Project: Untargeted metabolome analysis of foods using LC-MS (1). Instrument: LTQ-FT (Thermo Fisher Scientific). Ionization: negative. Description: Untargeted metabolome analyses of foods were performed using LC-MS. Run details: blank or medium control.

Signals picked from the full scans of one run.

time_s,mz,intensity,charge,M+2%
2501,690.554,7.6e2,-,-
2501,1104.867,4.7e2,-,-
2506,963.544,4.7e2,-,-
2508,613.839,5.6e2,-,-
2508,690.568,5.5e2,-,-
2508,394.612,4.8e2,-,-
2513,394.602,5.5e2,-,-
2513,789.194,5.1e2,-,-
2515,613.826,8.5e2,-,-
2515,789.203,6.6e2,-,-
2517,552.445,5.8e2,-,-
2528,424.962,5.6e2,-,-
2530,690.535,7.8e2,-,-
2530,613.809,6.8e2,-,-
2532,552.446,5.6e2,-,-
2535,1381.068,6.7e2,-,-
2535,394.608,5.3e2,-,-
2535,483.724,4.7e2,-,-
2539,690.555,8.3e2,-,-
2546,285.029,4.7e2,-,-
2554,247.101,5.2e2,-,-
2559,249.116,6.6e2,-,-
2559,520.968,5.0e2,-,-
2561,552.436,6.6e2,-,-
2561,613.817,5.9e2,-,-
2563,690.553,8.5e2,-,-
2566,747.872,5.3e2,-,-
2568,517.473,5.5e2,-,-
2568,394.605,5.1e2,-,-
2571,1109.552,6.1e2,-,-
2573,960.971,5.6e2,-,-
2573,552.452,5.0e2,-,-
2575,424.968,6.7e2,-,-
2575,483.724,4.8e2,-,-
2579,613.847,8.3e2,-,-
2579,394.620,5.6e2,-,-
2584,519.964,5.0e2,-,-
2585,424.954,5.9e2,-,-
2591,552.455,6.4e2,-,-
2594,690.563,8.7e2,-,-
